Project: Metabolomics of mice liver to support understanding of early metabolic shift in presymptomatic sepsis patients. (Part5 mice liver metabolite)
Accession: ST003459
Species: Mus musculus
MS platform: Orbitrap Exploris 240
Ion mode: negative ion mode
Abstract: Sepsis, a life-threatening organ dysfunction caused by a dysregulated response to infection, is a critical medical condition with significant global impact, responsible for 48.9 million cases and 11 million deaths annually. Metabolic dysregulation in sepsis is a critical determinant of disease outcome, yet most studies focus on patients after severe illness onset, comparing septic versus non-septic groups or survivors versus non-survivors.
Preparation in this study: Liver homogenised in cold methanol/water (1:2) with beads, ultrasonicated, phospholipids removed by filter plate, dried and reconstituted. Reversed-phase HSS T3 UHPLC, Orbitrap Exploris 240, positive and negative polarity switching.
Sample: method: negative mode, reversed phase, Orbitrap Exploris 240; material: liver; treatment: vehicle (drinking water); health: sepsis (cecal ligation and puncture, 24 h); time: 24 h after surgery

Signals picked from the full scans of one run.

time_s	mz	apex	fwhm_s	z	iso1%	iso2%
69	258.819	4.0e4	3	-	-	-
69	186.934	1.7e5	6	-	-	-
69	316.080	1.2e5	3	-	-	-
69	310.941	9.3e4	3	-	-	-
69	138.860	7.4e4	8	-	-	-
69	206.789	7.4e4	2	-	-	-
69	191.067	5.3e4	3	-	-	-
69	211.001	4.6e4	3	-	-	-
69	179.910	3.4e4	4	-	-	-
70	189.940	1.6e5	6	-	-	-
70	177.913	9.9e4	5	-	-	-
70	221.903	8.7e4	5	-	-	-
70	214.902	8.6e4	3	-	-	-
70	233.971	7.5e4	2	-	-	-
70	250.879	6.3e4	2	-	-	-
70	249.880	5.3e4	3	-	-	-
70	176.942	3.6e4	3	-	-	-
70	240.855	3.2e4	3	-	-	-
71	233.930	1.9e5	6	-	-	-
71	168.836	1.8e5	5	-	-	-
71	558.065	1.3e5	7	-	-	-
71	299.919	1.0e5	5	-	-	-
71	174.829	8.7e4	3	-	-	-
71	142.944	8.0e4	6	-	-	-
71	170.871	7.6e4	7	-	-	-
71	391.901	5.2e4	3	-	-	-
71	85.947	4.3e4	5	-	-	-
71	241.979	4.1e4	3	-	-	-
71	127.051	2.2e5	3	-	-	-
71	283.939	1.8e5	3	-	-	-
71	244.913	1.8e5	2	-	-	-
71	272.932	1.6e5	3	-	-	-
71	177.040	1.6e5	3	-	-	-
71	141.868	1.3e5	3	-	-	-
71	319.916	1.1e5	3	-	-	-
71	244.987	9.5e4	2	-	-	-
71	126.881	8.7e4	4	-	-	-
71	234.958	7.6e4	3	-	-	-
71	143.865	7.4e4	3	-	-	-
71	321.913	7.0e4	3	-	-	-
71	137.899	6.6e4	4	-	-	-
71	191.855	6.1e4	3	-	-	-
71	576.075	3.5e4	3	-	-	-
72	183.848	2.2e5	5	-	-	-
72	339.838	2.0e5	7	1	19	34
72	243.924	1.6e5	3	-	-	-
72	185.845	1.6e5	5	-	-	-
72	207.947	1.6e5	3	-	-	-
72	74.025	1.2e5	3	-	-	-
72	245.921	1.1e5	4	-	-	-
72	175.072	8.4e4	3	-	-	-
72	217.976	3.4e4	3	-	-	-
73	245.043	2.0e5	3	-	-	-
73	141.936	1.5e5	6	-	-	-
73	173.104	1.0e5	3	-	-	-
73	219.062	6.7e4	3	-	-	-
73	163.025	6.1e4	3	-	-	-
73	264.041	5.6e4	3	-	-	-
73	221.048	4.2e4	3	-	-	-
73	245.971	1.8e5	3	-	-	-
73	242.080	1.7e5	3	-	-	-
73	147.030	1.5e5	3	-	-	-
73	101.024	1.3e5	5	-	-	-
73	102.056	1.2e5	3	-	-	-
73	347.018	1.2e5	3	-	-	-
73	161.046	1.2e5	5	1	11	-
73	286.974	1.1e5	3	-	-	-
73	319.984	1.0e5	3	-	-	-
73	191.037	8.9e4	2	-	-	-
73	237.939	8.6e4	3	-	-	-
73	346.010	8.6e4	3	-	-	-
73	242.052	7.3e4	3	-	-	-
73	75.009	6.7e4	6	-	-	-
73	143.035	5.1e4	3	-	-	-
73	189.052	4.6e4	3	-	-	-
73	205.035	4.4e4	5	-	-	-
73	244.963	4.1e4	3	-	-	-
74	94.981	2.1e5	3	-	-	-
74	225.062	1.7e5	4	-	-	-
74	300.040	1.3e5	3	-	-	-
74	119.035	1.3e5	6	-	-	-
74	71.014	1.1e5	5	-	-	-
74	113.024	1.1e5	4	-	-	-
74	205.053	8.4e4	3	-	-	-
74	275.125	7.0e4	3	-	-	-
74	270.911	6.1e4	3	-	-	-
74	205.083	5.6e4	2	-	-	-
74	379.021	4.1e4	3	-	-	-
74	306.888	3.5e4	3	-	-	-
74	273.979	3.5e4	3	-	-	-
75	253.929	7.0e4	4	-	-	-
75	232.094	6.1e4	4	-	-	-
75	228.799	5.0e4	3	-	-	-
75	337.903	4.1e4	5	-	-	-
75	289.905	3.3e4	4	-	-	-
75	272.908	3.3e4	3	-	-	-
75	257.819	2.0e5	3	-	-	-
75	307.915	2.0e5	3	-	-	-
75	343.891	1.6e5	3	-	-	-
75	301.926	1.3e5	3	-	-	-
